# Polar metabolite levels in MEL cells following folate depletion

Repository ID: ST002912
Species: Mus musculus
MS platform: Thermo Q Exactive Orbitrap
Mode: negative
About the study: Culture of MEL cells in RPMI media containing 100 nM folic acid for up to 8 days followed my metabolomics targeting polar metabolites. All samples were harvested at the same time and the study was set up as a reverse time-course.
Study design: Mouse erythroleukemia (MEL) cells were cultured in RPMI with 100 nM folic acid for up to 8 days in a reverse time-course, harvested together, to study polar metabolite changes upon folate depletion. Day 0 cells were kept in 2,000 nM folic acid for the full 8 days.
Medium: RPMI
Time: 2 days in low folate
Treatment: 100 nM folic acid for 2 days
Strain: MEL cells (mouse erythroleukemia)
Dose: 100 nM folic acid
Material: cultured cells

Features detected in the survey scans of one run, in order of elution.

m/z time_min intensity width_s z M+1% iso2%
175.025 4.75 2.6e5 241 - - -
411.043 4.75 1.2e5 22 - - -
389.018 4.75 7.7e4 23 - - -
212.166 4.75 3.3e4 81 - - -
123.902 4.78 2.7e5 13 - - -
110.976 4.78 1.7e5 22 - - -
381.033 4.78 1.1e5 25 - - -
301.141 4.78 6.8e4 20 - - -
152.072 4.78 4.4e4 182 - - -
440.142 4.78 4.4e4 19 - - -
95.012 4.78 4.2e4 32 - - -
327.191 4.78 3.3e4 7 - - -
237.150 4.78 3.2e4 46 - - -
344.148 4.80 1.2e5 51 - - -
133.015 4.80 9.0e4 41 - - -
320.957 4.80 3.9e4 14 - - -
252.074 4.80 3.5e4 20 - - -
281.100 4.83 1.4e5 45 - - -
142.015 4.83 9.2e4 143 - - -
395.048 4.83 8.3e4 38 - - -
322.078 4.83 8.2e4 36 - - -
129.024 4.83 6.9e4 48 - - -
113.000 4.83 4.8e4 193 - - -
131.055 4.83 4.7e4 42 - - -
355.237 4.83 4.6e4 12 - - -
176.104 4.83 4.5e4 22 - - -
295.997 4.83 4.2e4 48 - - -
94.950 4.83 3.9e4 32 - - -
174.023 4.83 3.8e4 19 - - -
137.967 4.83 3.7e4 29 - - -
191.009 4.83 3.4e4 26 - - -
165.079 4.83 3.1e4 7 - - -
190.019 4.85 7.1e4 29 - - -
204.065 4.85 5.3e4 17 - - -
147.046 4.87 1.9e5 17 - - -
174.107 4.87 7.8e4 17 - - -
107.934 4.87 6.6e4 169 - - -
174.106 4.87 6.4e4 17 - - -
156.076 4.90 1.6e5 19 - - -
165.069 4.90 4.3e4 10 - - -
311.151 4.90 3.9e4 33 - - -
322.025 4.90 3.4e4 23 - - -
238.010 4.90 3.2e4 23 - - -
190.073 4.92 1.5e5 53 - - -
148.062 4.92 8.4e4 25 - - -
174.955 4.92 6.1e4 12 - - -
307.196 4.92 4.4e4 49 - - -
192.104 4.92 3.8e4 93 - - -
116.983 4.92 3.6e4 80 - - -
195.906 4.92 3.5e4 14 - - -
81.046 4.92 3.4e4 14 - - -
241.073 4.92 3.2e4 13 - - -
127.898 4.95 5.6e4 134 - - -
152.535 4.95 4.0e4 16 - - -
109.942 4.95 3.8e4 27 - - -
167.071 4.95 3.8e4 19 - - -
254.698 4.95 3.4e4 17 - - -
212.835 4.95 3.3e4 9 - - -
166.077 4.95 3.2e4 12 - - -
208.986 4.97 5.8e5 223 - - -
125.901 4.97 1.1e5 46 - - -
214.092 4.97 6.2e4 22 - - -
231.099 4.97 4.0e4 40 - - -
844.579 4.97 3.1e4 32 - - -
232.925 4.99 3.4e5 6 - - -
121.052 4.99 1.7e5 14 - - -
148.052 4.99 1.3e5 13 - - -
194.940 4.99 1.3e5 12 - - -
136.052 4.99 9.0e4 14 - - -
187.073 4.99 7.9e4 55 - - -
129.014 4.99 5.3e4 12 - - -
122.036 4.99 5.2e4 16 - - -
82.041 4.99 4.9e4 16 - - -
118.041 4.99 4.2e4 14 - - -
139.052 4.99 4.2e4 23 - - -
297.048 4.99 3.8e4 19 - - -
97.041 4.99 3.7e4 26 - - -
182.965 4.99 3.6e4 46 - - -
203.094 4.99 3.3e4 10 - - -
168.067 4.99 3.1e4 9 - - -
245.078 5.02 7.2e4 49 - - -
167.108 5.02 3.5e4 28 - - -
766.534 5.02 3.5e4 16 - - -
252.111 5.04 6.3e4 22 - - -
148.008 5.07 2.6e5 39 - - -
82.954 5.09 2.6e5 9 - - -
90.972 5.09 2.2e5 195 - - -
288.121 5.09 6.7e4 45 - - -
486.133 5.09 3.9e4 26 - - -
159.103 5.14 4.3e4 53 - - -
226.109 5.14 3.4e4 23 - - -
241.145 5.14 3.2e4 28 - - -
135.067 5.16 4.8e4 15 - - -
210.114 5.16 3.3e4 17 - - -
328.046 5.19 1.2e5 60 - - -
272.966 5.21 3.8e4 26 - - -
222.915 5.21 3.7e4 17 - - -
82.954 5.24 4.1e5 23 - - -
181.051 5.24 3.8e5 38 1 11 -
256.971 5.24 3.0e5 25 - - -
84.951 5.24 1.5e5 29 - - -
110.036 5.24 4.1e4 32 - - -
232.925 5.26 4.0e5 6 - - -
370.870 5.26 1.1e5 15 - - -
94.950 5.26 3.6e4 32 - - -
226.084 5.28 2.5e5 19 - - -
91.040 5.28 1.6e5 17 - - -
371.976 5.28 6.5e4 33 - - -
135.945 5.31 3.1e5 43 - - -
100.004 5.31 1.5e5 36 - - -
156.944 5.31 1.4e5 206 - - -
178.018 5.31 4.8e4 35 - - -
311.297 5.31 4.6e4 55 - - -
94.985 5.31 4.0e4 13 - - -
101.036 5.31 3.8e4 32 - - -
82.030 5.31 3.2e4 25 - - -
156.953 5.31 3.1e4 20 - - -
140.048 5.33 1.3e5 15 - - -
125.900 5.33 1.1e5 20 - - -
257.925 5.33 3.7e4 13 - - -
213.114 5.33 3.1e4 26 - - -
94.993 5.36 1.1e5 114 - - -
258.968 5.36 1.0e5 22 - - -
215.013 5.36 4.3e4 19 - - -
255.124 5.36 3.9e4 9 - - -
129.025 5.38 7.7e4 30 - - -
162.961 5.38 5.8e4 32 - - -
263.166 5.38 5.0e4 22 - - -
263.129 5.38 4.7e4 61 - - -
281.177 5.38 3.4e4 23 - - -
279.125 5.38 3.1e4 36 - - -
210.983 5.41 1.8e5 215 - - -
94.984 5.41 9.3e4 29 - - -
168.051 5.41 8.4e4 75 - - -
274.982 5.41 7.5e4 25 - - -
289.993 5.41 5.4e4 23 - - -
397.228 5.41 4.5e4 25 - - -
127.040 5.41 3.3e4 26 - - -
207.140 5.41 3.1e4 9 - - -
114.937 5.43 3.1e5 17 - - -
269.027 5.43 9.6e4 20 - - -
74.025 5.43 7.2e4 90 - - -
166.051 5.43 5.0e4 27 - - -
128.072 5.43 4.1e4 20 - - -
223.135 5.43 3.9e4 14 - - -
261.150 5.43 3.7e4 41 - - -
154.051 5.43 3.6e4 23 - - -
146.046 5.45 1.1e5 96 - - -
125.900 5.45 9.5e4 7 - - -
95.986 5.45 3.8e4 32 - - -
111.057 5.45 3.5e4 23 - - -
128.036 5.48 4.6e5 102 - - -
130.083 5.48 2.3e5 17 - - -
251.016 5.48 5.2e4 17 - - -
139.052 5.48 4.1e4 13 - - -
95.012 5.48 3.9e4 41 - - -
467.194 5.48 3.3e4 17 - - -
130.093 5.50 3.3e5 20 - - -
116.036 5.50 1.4e5 62 - - -
86.025 5.50 6.5e4 39 - - -
99.045 5.50 4.9e4 29 - - -
251.004 5.50 4.2e4 23 - - -
395.391 5.50 4.2e4 11 - - -
158.083 5.52 1.1e5 23 - - -
242.008 5.52 6.8e4 11 - - -
145.034 5.52 6.7e4 35 - - -
321.212 5.52 5.9e4 219 - - -
86.033 5.52 4.8e4 17 - - -
207.078 5.52 4.6e4 19 - - -
154.999 5.52 4.1e4 36 - - -
99.009 5.55 5.4e5 141 - - -
136.102 5.55 3.8e5 19 - - -
293.998 5.55 2.6e5 75 - - -
250.040 5.55 1.5e5 52 - - -
245.048 5.55 1.5e5 16 - - -
347.044 5.55 9.9e4 13 - - -
206.047 5.55 9.0e4 150 - - -
136.108 5.55 8.6e4 16 - - -
304.105 5.55 6.5e4 27 - - -
77.970 5.55 5.9e4 155 - - -
138.988 5.55 5.9e4 27 - - -
127.077 5.55 5.4e4 19 - - -
139.109 5.55 4.6e4 13 - - -
116.940 5.55 4.1e4 195 - - -
72.993 5.57 2.1e5 46 - - -
192.043 5.57 8.1e4 21 - - -
330.132 5.57 7.5e4 36 - - -
80.012 5.57 7.2e4 173 - - -
219.078 5.57 7.1e4 20 - - -
259.964 5.57 6.4e4 26 - - -
208.078 5.57 5.6e4 23 - - -
499.202 5.57 4.3e4 16 - - -
337.206 5.57 4.0e4 16 - - -
215.093 5.57 3.4e4 19 - - -
130.092 5.60 2.4e5 17 - - -
125.900 5.60 1.1e5 17 - - -
130.127 5.60 8.8e4 17 - - -
818.561 5.60 8.6e4 30 - - -
126.020 5.60 7.9e4 108 - - -
130.138 5.60 7.4e4 10 - - -
264.045 5.60 6.4e4 14 - - -
296.991 5.60 4.8e4 17 - - -
279.072 5.60 4.8e4 13 - - -
183.103 5.60 4.2e4 13 - - -
94.956 5.60 3.9e4 164 - - -
228.001 5.60 3.5e4 11 - - -
193.072 5.62 3.3e5 16 - - -
232.925 5.64 3.6e5 9 - - -
114.020 5.64 2.7e5 83 - - -
96.970 5.64 2.2e5 33 - - -
194.940 5.64 1.5e5 7 - - -
173.958 5.64 1.2e5 6 - - -
188.021 5.64 1.1e5 55 - - -
327.191 5.64 5.5e4 17 - - -
139.976 5.64 4.9e4 29 - - -
100.012 5.64 4.3e4 10 - - -
372.972 5.67 2.1e5 86 - - -
113.000 5.67 6.5e4 19 - - -
155.023 5.67 5.7e4 24 - - -
152.036 5.67 4.8e4 20 - - -
253.145 5.67 4.7e4 14 - - -
201.114 5.67 3.8e4 11 - - -
165.093 5.67 3.2e4 6 - - -
103.040 5.69 1.0e5 58 - - -
258.093 5.69 8.1e4 16 - - -
170.119 5.69 4.5e4 10 - - -
114.937 5.72 2.2e5 11 - - -
89.002 5.72 2.1e5 23 - - -
295.997 5.72 6.9e4 23 - - -
90.031 5.72 5.1e4 19 - - -
214.084 5.76 1.5e5 14 - - -
252.995 5.76 8.1e4 26 - - -
207.052 5.76 5.5e4 13 - - -
274.021 5.76 4.2e4 45 - - -
128.971 5.76 4.2e4 16 - - -
129.031 5.76 3.8e4 13 - - -
261.007 5.79 8.4e4 50 - - -
367.360 5.79 5.6e4 19 - - -
154.051 5.79 4.5e4 14 - - -
89.042 5.79 3.9e4 14 - - -
125.900 5.81 1.2e5 16 - - -
109.041 5.81 8.2e4 14 - - -
89.017 5.81 7.8e4 23 - - -
132.057 5.81 7.6e4 9 - - -
173.958 5.81 5.7e4 17 - - -
89.033 5.81 5.6e4 11 - - -
174.955 5.81 4.9e4 9 - - -
89.048 5.83 1.9e5 33 - - -
133.032 5.86 1.3e5 66 - - -
110.036 5.86 6.7e4 24 - - -
304.049 5.86 3.4e4 16 - - -
89.022 5.91 5.6e5 40 - - -
125.047 5.91 3.1e5 20 - - -
89.053 5.91 2.4e5 27 - - -
130.040 5.91 5.3e4 20 - - -
289.046 5.91 5.1e4 13 - - -
114.937 5.93 2.2e5 59 - - -
122.025 5.95 6.2e4 36 - - -
182.989 5.95 5.1e4 17 - - -
250.949 5.95 4.8e4 21 - - -
88.997 5.98 2.0e5 9 - - -
150.018 5.98 6.8e4 21 - - -
396.350 5.98 5.2e4 37 - - -
130.083 6.00 2.2e5 16 - - -
352.090 6.00 1.9e5 23 - - -
267.074 6.00 1.1e5 17 - - -
130.138 6.00 9.9e4 13 - - -
147.067 6.00 3.2e4 13 - - -
89.052 6.03 2.4e5 53 - - -
130.093 6.03 2.2e5 24 - - -
130.083 6.03 1.7e5 16 - - -
217.036 6.03 1.6e5 39 - - -
213.002 6.03 1.5e5 102 - - -
334.079 6.03 1.2e5 21 - - -
232.047 6.03 1.2e5 46 - - -
130.081 6.03 9.6e4 17 - - -
173.027 6.03 6.2e4 76 - - -
290.946 6.03 5.6e4 11 - - -
259.964 6.03 5.4e4 21 - - -
212.835 6.03 5.2e4 14 - - -
352.214 6.03 4.1e4 13 - - -
136.108 6.03 3.7e4 13 - - -
154.999 6.05 5.0e4 16 - - -
151.002 6.07 1.4e5 34 - - -
114.025 6.07 1.3e5 30 - - -
130.038 6.07 6.4e4 19 - - -
91.745 6.07 5.0e4 59 - - -
213.078 6.07 3.6e4 9 - - -
130.094 6.10 9.5e4 17 - - -
242.221 6.10 5.8e4 11 - - -
274.021 6.10 4.2e4 11 - - -
187.111 6.10 4.0e4 24 - - -
156.031 6.12 8.7e4 69 - - -
212.018 6.12 5.9e4 21 - - -
89.006 6.12 5.7e4 14 - - -
132.035 6.12 3.8e4 9 - - -
85.005 6.12 3.7e4 13 - - -
112.004 6.14 7.6e4 29 - - -
159.030 6.14 7.1e4 17 - - -
298.038 6.14 7.0e4 23 - - -
155.023 6.14 6.0e4 17 - - -
124.041 6.14 5.2e4 19 - - -
186.957 6.14 4.2e4 11 - - -
191.108 6.17 7.4e4 27 - - -
228.206 6.17 6.5e4 24 - - -
89.036 6.17 5.5e4 14 - - -
186.974 6.17 4.2e4 23 - - -
83.014 6.19 4.5e5 17 - - -
256.992 6.19 1.8e5 24 - - -
208.047 6.19 6.6e4 36 - - -
86.025 6.19 6.4e4 17 - - -
254.221 6.19 5.6e4 10 - - -
199.013 6.22 2.4e5 85 - - -
187.034 6.22 1.3e5 14 - - -
216.016 6.22 1.0e5 36 - - -
327.058 6.22 6.8e4 32 - - -
382.036 6.24 1.6e5 27 - - -
90.031 6.24 7.5e4 17 - - -
88.004 6.24 7.2e4 274 - - -
325.019 6.24 6.7e4 24 - - -
194.992 6.26 4.7e5 33 - - -
89.047 6.26 1.9e5 20 - - -
129.024 6.26 1.6e5 33 - - -
190.008 6.26 1.6e5 32 - - -
290.946 6.26 1.3e5 16 - - -
275.059 6.26 1.3e5 21 - - -
89.030 6.26 1.0e5 36 - - -
517.213 6.26 9.1e4 22 - - -
384.031 6.26 9.1e4 33 - - -
166.997 6.26 8.9e4 30 - - -
381.080 6.26 7.7e4 10 - - -
146.025 6.26 6.8e4 16 - - -
129.059 6.26 5.7e4 30 - - -
332.985 6.26 4.2e4 10 - - -
191.039 6.29 3.9e5 34 - - -
228.000 6.29 3.7e5 55 - - -
390.050 6.29 2.5e5 22 - - -
366.041 6.29 2.4e5 36 1 24 -
88.997 6.29 2.0e5 13 - - -
229.997 6.29 1.5e5 40 - - -
162.041 6.29 1.1e5 23 - - -
399.043 6.29 9.0e4 16 - - -
251.018 6.29 8.9e4 14 - - -
90.031 6.29 8.6e4 10 - - -
363.039 6.29 8.1e4 27 - - -
190.032 6.29 6.8e4 10 - - -
384.098 6.29 6.5e4 26 - - -
370.012 6.29 6.4e4 13 - - -
88.988 6.31 3.7e5 16 - - -
392.037 6.31 2.8e5 26 1 39 -
89.053 6.31 2.2e5 32 - - -
125.900 6.31 1.9e5 23 - - -
133.015 6.31 1.7e5 30 - - -
353.038 6.31 1.3e5 26 - - -
372.027 6.31 9.3e4 10 - - -
124.988 6.31 8.4e4 42 - - -
469.011 6.31 6.8e4 9 - - -
121.032 6.31 6.6e4 56 - - -
156.006 6.31 6.3e4 32 - - -
164.029 6.31 5.7e4 17 - - -
390.038 6.34 5.7e5 23 - - -
385.026 6.34 3.9e5 32 - - -
280.068 6.34 2.8e5 26 - - -
387.020 6.34 1.6e5 33 - - -
379.017 6.34 1.5e5 20 - - -
218.031 6.34 1.5e5 34 - - -
127.004 6.34 1.4e5 34 - - -
217.017 6.34 1.4e5 56 - - -
377.055 6.34 1.2e5 10 - - -
308.987 6.34 1.1e5 23 - - -
288.987 6.34 1.0e5 30 - - -
144.007 6.34 1.0e5 36 - - -
389.019 6.34 9.5e4 20 - - -
251.042 6.34 6.5e4 26 - - -
257.968 6.34 5.8e4 9 - - -
281.052 6.36 5.0e5 29 1 18 -
401.059 6.36 4.9e5 30 - - -
369.009 6.36 3.7e5 23 - - -
193.024 6.36 3.5e5 33 - - -
355.053 6.36 2.5e5 50 - - -
373.023 6.36 2.2e5 29 - - -
116.983 6.36 2.1e5 17 - - -
226.013 6.36 2.0e5 66 - - -
89.002 6.36 1.9e5 36 - - -
250.057 6.36 1.5e5 29 - - -
211.009 6.36 1.3e5 33 - - -
149.048 6.36 1.2e5 19 - - -
463.055 6.36 1.1e5 22 - - -
127.999 6.36 9.9e4 37 - - -
118.023 6.36 8.7e4 14 - - -
305.033 6.36 8.4e4 22 - - -
192.040 6.36 8.4e4 36 - - -
366.020 6.36 8.4e4 21 - - -
89.027 6.38 4.7e5 20 - - -
214.120 6.38 4.1e5 22 - - -
281.016 6.38 3.9e5 26 - - -
367.016 6.38 2.3e5 43 - - -
88.996 6.38 2.3e5 14 - - -
118.015 6.38 1.9e5 32 - - -
392.049 6.38 1.0e5 43 - - -
